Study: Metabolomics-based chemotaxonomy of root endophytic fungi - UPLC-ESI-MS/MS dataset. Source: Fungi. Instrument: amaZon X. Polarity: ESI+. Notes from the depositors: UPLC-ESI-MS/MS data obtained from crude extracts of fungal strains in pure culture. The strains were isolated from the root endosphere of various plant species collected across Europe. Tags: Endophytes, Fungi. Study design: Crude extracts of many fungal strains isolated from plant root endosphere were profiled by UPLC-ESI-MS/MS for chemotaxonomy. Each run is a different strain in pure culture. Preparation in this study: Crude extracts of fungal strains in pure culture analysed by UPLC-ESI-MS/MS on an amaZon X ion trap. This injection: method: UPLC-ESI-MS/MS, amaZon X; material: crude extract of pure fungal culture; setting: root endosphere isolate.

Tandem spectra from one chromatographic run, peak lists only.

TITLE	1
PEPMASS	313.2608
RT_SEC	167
#m/z,abundance
103.0246,2054
107.0659,1571
111.1468,1960
119.9905,2556
120.9987,1720
123.0714,2988
134.8656,1805
137.0756,2323
163.0842,2125
172.0550,3982
180.0532,3291
227.1778,2561
237.0086,2505
251.9280,1573
254.0365,8446
254.2032,3525
255.1479,2766
257.1262,4126
269.9603,2116
279.1695,2187
283.1144,1824
293.1790,6650
294.1141,9999
294.2578,1952
295.1636,3091
295.8356,1747
297.2437,4272
311.7407,1579

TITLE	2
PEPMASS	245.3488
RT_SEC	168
#m/z,abundance
103.0687,1593
120.0866,9999
120.9430,1085
121.0888,869
123.9904,637
131.0216,632
159.0527,804
161.0486,1037
163.0839,1205
172.0156,5712
172.9653,1199
175.1812,897
181.0218,756
185.2094,1825
186.8090,1465
186.9644,899
189.0419,1044
200.9904,2143
214.9916,3081
215.1985,1373
217.1468,8041
225.2091,1651
225.9287,4179
226.0905,2522
227.1123,2561
227.7927,3205
229.0495,3379
229.8652,1327

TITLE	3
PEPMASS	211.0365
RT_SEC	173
#m/z,abundance
125.9820,2121
130.9577,1777
134.0532,3288
138.1112,9999
150.9267,1368
152.8656,1760
155.1471,2430
170.9903,5561
181.0493,729
182.0215,1893
190.9604,6674
191.1844,3100
191.8071,2151
191.9891,8173
193.0164,7841
195.0531,5937
206.9907,3564
208.0825,1379
209.1146,2407

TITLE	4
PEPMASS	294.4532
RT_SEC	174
#m/z,abundance
112.0843,3957
149.1826,3042
152.0529,5078
155.0531,3637
157.1132,4770
196.1360,9999
203.1154,4023
208.1155,3442
210.2084,2815
217.1057,4338
224.1008,4484
233.0499,2802
236.0841,4760
247.9902,2778
248.1833,3174
257.9374,3174
258.8741,3696
264.8955,5366
269.7092,2973
273.2125,3349
274.7720,3891
275.0100,7861
275.2049,3169
276.7105,3449
277.0972,4919
281.8413,2778
290.7100,3794
292.7385,6161

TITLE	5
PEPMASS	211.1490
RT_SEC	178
#m/z,abundance
103.0845,836
146.9595,3020
150.9458,8442
162.9280,4516
163.9597,2304
167.1647,4726
168.8029,2536
171.1458,806
174.9594,1416
178.0845,3220
180.9906,5620
183.0822,779
183.8970,2265
186.7729,4184
191.0030,9594
191.7892,4377
192.9951,8827
193.9993,4799
208.9221,9999

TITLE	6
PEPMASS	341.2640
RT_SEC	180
#m/z,abundance
109.0501,2605
113.0281,1352
135.1780,1794
227.0620,3425
265.1664,1371
267.8343,1666
270.9978,1285
280.1786,1327
281.0019,4062
282.2864,7904
284.1796,1329
285.2135,2866
286.9590,1216
294.2116,1402
301.7718,1251
311.8060,1277
312.1270,9999
314.1266,2510
318.8622,2182
322.0713,5859
322.2758,2702
322.7976,1209
323.1765,2373
323.8210,1474
325.7686,2132
325.9615,1814
327.8107,1396
338.0308,1658

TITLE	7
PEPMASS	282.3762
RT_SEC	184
#m/z,abundance
107.1159,672
109.1120,1166
111.1008,804
123.0342,571
142.1491,597
147.0818,1019
149.0725,1294
151.1869,1741
153.1584,1087
157.0346,540
163.0797,1959
177.1346,624
180.0994,939
181.0978,586
198.1405,577
205.0606,1274
206.0581,693
221.1306,629
235.0001,682
245.1782,1673
247.1830,9423
248.2127,1525
249.0528,2107
250.0818,922
263.0609,1565
264.1980,691
265.2048,9999
266.1707,1033

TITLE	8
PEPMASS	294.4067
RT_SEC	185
#m/z,abundance
105.0589,5205
113.0220,7968
136.9753,5483
138.0837,4065
151.0763,3266
156.9953,5058
185.9449,2566
196.9283,3530
199.2110,3010
199.9762,5756
210.0996,3164
223.0531,4235
234.8656,4563
235.1245,2705
241.1158,8300
249.8651,3117
253.9596,6391
257.1782,4404
257.7425,4697
259.1964,5888
259.8973,2817
262.8646,3059
265.0540,3349
265.2974,5991
266.2554,5678
271.7738,3286
275.9749,5712
277.0008,9999

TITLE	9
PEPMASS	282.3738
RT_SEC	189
#m/z,abundance
107.0999,917
121.0959,1363
125.0734,1130
135.1031,1257
136.1237,668
139.1319,1067
140.0355,667
149.1547,986
150.0770,742
165.1616,926
167.1512,925
177.0516,967
179.1375,1017
181.0383,795
191.1712,925
198.2387,667
199.0743,678
205.0688,1514
221.9979,1527
247.2105,9999
248.2753,1659
249.0009,3310
254.8265,801
263.0833,3056
263.3032,643
264.1671,1022
265.2290,7778
266.2733,1288

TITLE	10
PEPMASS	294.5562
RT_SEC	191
#m/z,abundance
123.1143,4345
137.1587,2871
154.0215,2588
163.0236,2929
165.0531,2132
176.9906,3574
182.9913,5434
202.9591,2074
204.0335,2405
206.1150,2824
209.0212,2374
217.9595,6298
224.0846,2915
227.1205,1927
247.0635,2281
250.8362,2302
252.9102,4646
255.9905,4272
257.0161,4829
257.9788,5278
258.9796,4709
264.0530,3086
265.2925,8495
271.7607,2795
274.8221,6596
275.0651,9999
276.0512,6381
277.1497,9076

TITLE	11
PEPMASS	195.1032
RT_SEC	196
#m/z,abundance
134.9864,4213
137.1155,439
149.0120,4772
151.1469,1220
159.9905,580
173.9907,784
174.9985,1983
175.8031,1365
176.9865,9999
178.0851,429
193.0443,432

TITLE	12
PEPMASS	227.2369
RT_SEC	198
#m/z,abundance
105.0217,524
165.8971,620
181.1123,9999
189.0219,826
196.0530,633
196.8970,679
199.0713,796
201.8968,1802
206.0404,1625
206.9921,1545
207.8857,1871
208.9055,1334
209.1034,2502
218.9809,483
222.8646,1062
224.9904,837

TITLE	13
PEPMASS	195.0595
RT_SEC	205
#m/z,abundance
107.9893,909
149.0525,1479
150.0836,1160
150.9909,518
164.9993,4733
174.9118,5141
175.1654,900
175.9779,3498
177.0171,9999
184.0218,3776

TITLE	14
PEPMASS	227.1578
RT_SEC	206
#m/z,abundance
100.0709,3296
111.0216,1562
114.0352,1869
145.0412,1534
149.1795,1647
149.8971,1376
165.1329,5546
168.1155,1752
181.1024,2866
183.9713,6039
185.1778,1047
186.2086,1157
194.9595,1977
197.0844,1730
202.1154,1462
205.8625,2060
206.0143,1135
206.9698,4953
208.0128,5790
209.0320,9999
209.1815,2964
209.9154,2553
210.8339,1771
212.8029,2431
223.8343,1689
225.0078,2334

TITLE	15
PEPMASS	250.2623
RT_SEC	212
#m/z,abundance
126.9906,1703
131.1092,1159
136.0248,827
138.0218,999
158.0527,743
159.1157,1493
160.9591,736
179.0213,704
187.0527,619
187.9565,2820
190.9195,3567
194.1472,1071
198.9295,680
202.8090,921
206.0747,666
207.0851,1099
217.9757,1428
218.9598,2400
220.1764,854
221.0515,2387
221.9960,2301
223.1156,1089
230.0843,2590
231.0664,5356
231.9774,9999
233.0127,2127
236.0874,2132
236.8349,790

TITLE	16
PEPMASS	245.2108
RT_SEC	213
#m/z,abundance
105.0220,635
120.0117,6489
120.9898,470
132.9803,1273
161.0217,615
197.0536,1467
199.0059,1279
199.9908,1987
200.9589,823
201.9730,707
202.8660,806
206.8438,799
212.8967,922
215.0332,2137
217.0878,9999
220.8456,1590
222.9594,476
227.1019,1922
228.8816,1039
233.8680,1493
243.0217,748

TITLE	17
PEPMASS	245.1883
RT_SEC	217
#m/z,abundance
120.0550,4206
128.8743,560
138.1475,1090
155.0527,546
160.0112,609
171.0690,980
172.8343,807
196.9608,834
199.8412,732
206.8659,514
210.8652,779
212.0628,9999
212.2662,791
214.9594,1368
217.0545,6396
217.2672,1282
220.1785,1153
225.0671,2995
225.8893,1722
226.2550,1030
226.8998,1794
227.0923,1047
227.9034,2192
232.7698,563
242.8666,620

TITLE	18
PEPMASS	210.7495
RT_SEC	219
#m/z,abundance
134.9811,2058
137.8965,3701
149.0747,5268
150.0825,8632
153.0519,983
154.0852,1478
164.9587,2605
167.0858,3899
168.9148,1886
173.1404,3200
180.8657,3747
181.1579,3508
182.0580,7690
190.8836,9999
191.1569,1283
192.0537,6835
193.0530,4033
194.8344,3466
208.8687,3508

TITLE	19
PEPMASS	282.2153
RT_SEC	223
#m/z,abundance
111.1451,1197
121.1291,1006
123.0974,970
133.0404,842
135.0765,2026
149.1393,2010
150.1332,1052
151.0447,863
153.1283,1016
163.0778,2483
167.0835,834
177.0966,1538
180.0650,1676
191.0849,1759
195.1633,847
205.0141,4677
219.1053,1859
220.0062,871
221.0206,919
221.9815,842
223.2704,856
247.2175,8700
248.1711,4035
249.0877,2474
263.2018,1457
263.9441,981
265.2306,9999
266.2049,1836

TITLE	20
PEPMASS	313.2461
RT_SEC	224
#m/z,abundance
119.1154,5336
121.0842,3989
123.0649,9999
129.0533,5361
131.1471,6489
137.1150,8002
148.0175,7782
163.1156,5463
214.1544,3950
217.0529,8451
220.1221,4128
229.1155,4453
250.9989,5395
251.7776,5698
254.9297,5488
257.2251,9535
258.2709,7577
265.9905,6025
275.0754,9355
277.1529,6655
281.9652,5746
284.0740,6493
284.7466,5673
293.0408,6020
294.0261,8525
295.9976,6308
301.8750,4599
302.0300,4685

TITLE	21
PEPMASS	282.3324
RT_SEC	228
#m/z,abundance
107.0715,557
109.1126,1021
111.1030,1132
120.9670,663
137.0222,468
139.1083,535
144.9773,566
147.0322,1886
149.0872,2832
153.0250,798
163.0680,2015
165.0699,526
167.0188,541
177.1685,847
187.0277,616
188.0941,1418
191.0634,784
205.0363,1609
206.1375,571
221.1771,466
245.2117,604
247.1887,8564
248.2605,680
249.0981,1549
263.1370,2968
263.9612,1465
265.2245,9999
266.0732,812

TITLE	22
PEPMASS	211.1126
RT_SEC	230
#m/z,abundance
113.0529,2134
114.0457,1714
120.9300,2373
123.0527,997
133.0843,760
135.0212,2580
137.0734,3296
146.9907,2220
152.8033,2262
153.8969,1667
155.0221,1304
165.0875,1887
165.9595,2156
183.1162,9999
191.0376,6415
193.0842,1384
195.0531,1193
204.8963,1311
209.1082,1743

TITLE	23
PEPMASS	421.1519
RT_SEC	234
#m/z,abundance
137.0847,620
156.9538,1233
171.8344,579
182.8390,745
191.0038,687
274.0804,802
274.7144,556
287.3345,656
293.1042,1070
303.1155,784
316.7318,945
319.7407,553
337.3333,602
357.8971,992
361.0504,9999
362.1333,2593
372.0244,566
376.9297,781
380.8326,662
381.0648,597
385.1102,1533
392.0219,754
393.8489,743
398.7048,1542
402.0169,1158
402.9637,854
403.7888,838
404.1112,1756

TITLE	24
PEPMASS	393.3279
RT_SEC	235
#m/z,abundance
131.0219,3298
148.9780,6191
191.0533,3042
211.0508,3156
250.0220,2368
251.1173,2619
267.2017,2600
267.9793,9979
274.1156,2347
278.8719,2512
283.2695,2866
300.9905,4213
307.9594,2922
346.7804,2934
350.3856,3244
357.9901,5512
358.7912,2459
359.1126,4702
361.2429,2182
362.1778,2302
365.9306,3261
370.9285,2456
373.7161,5361
375.2434,3681
376.0676,5663
377.1965,9999
379.9908,2350
385.1156,2827

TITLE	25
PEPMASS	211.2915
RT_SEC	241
#m/z,abundance
114.0697,584
122.0531,429
127.0692,913
138.1171,2235
155.1274,2328
157.1153,588
165.9902,545
167.0415,2629
183.0835,9999
184.0529,565
191.0119,481
191.8029,972
192.1444,1544
192.9387,753
194.0149,3957
194.1648,407
208.9282,597

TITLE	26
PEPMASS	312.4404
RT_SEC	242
#m/z,abundance
145.0219,7358
176.1096,511
177.0396,9999
178.1071,673
188.0497,6923
189.0590,1019
287.9321,464
288.8994,431
289.0879,931
294.0112,605
295.0133,928

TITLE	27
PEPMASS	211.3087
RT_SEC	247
#m/z,abundance
109.1353,2301
120.8907,1778
125.0632,1871
138.1472,8163
138.9596,5537
149.1771,1985
150.1725,2123
150.9902,2080
153.1465,1498
155.1154,1850
161.1586,6347
163.1725,3520
167.1773,1351
169.0521,1166
173.0393,3296
175.0835,1379
180.0531,1976
181.1459,6000
181.9593,2253
183.2232,9267
191.0523,9999
192.0254,1776
193.0818,2406
200.1469,4270
208.9282,1683

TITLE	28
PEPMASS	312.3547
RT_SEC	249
#m/z,abundance
111.0847,1134
117.0196,862
141.1782,1421
144.1355,2073
145.0007,9999
163.0399,1030
165.1425,878
177.0114,5761
178.9960,886
188.0207,4990
192.9281,889
195.0616,1410
209.9905,1189
251.8354,1095
267.0227,898
270.0411,1498
273.9910,1695
275.1153,1279
277.1462,1232
285.0668,1317
286.0530,975
289.0389,2021
292.8983,1036
293.1833,1594
294.0207,3396
294.7431,914
295.1052,1990
295.7720,2262

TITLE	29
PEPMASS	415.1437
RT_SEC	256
#m/z,abundance
119.0264,1691
133.1102,9999
177.1092,3398
237.0415,1621
251.0801,1872
263.1075,1654
301.0846,5834
325.0626,1774
327.1068,5473
329.0512,1544
338.6756,1915
354.1260,2561
371.1631,2912
377.1750,2954
377.8747,2983
379.0509,2019
379.7231,2944
379.9731,2507
381.8974,1570
385.9856,1822
386.2674,2156
387.1926,3466
388.1353,2106
395.2639,1981
396.9106,1644
397.2166,2329
398.1508,2054
398.8993,2663

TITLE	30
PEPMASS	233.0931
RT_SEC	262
#m/z,abundance
110.1137,4848
115.0217,1444
120.0845,2593
120.9590,4794
129.1467,1377
136.8339,1427
138.0459,3164
160.9650,4306
161.1098,2612
172.1153,4538
173.0838,3044
175.1548,3469
177.9598,1429
180.9012,3828
185.0843,1592
186.0520,5322
187.0928,9999
197.2042,1861
200.9592,3620
203.1225,5654
204.9280,2502
213.0866,7343
214.1035,5229
215.1172,2544
216.0758,5644
218.9604,8705
228.8342,2053
230.9306,2055
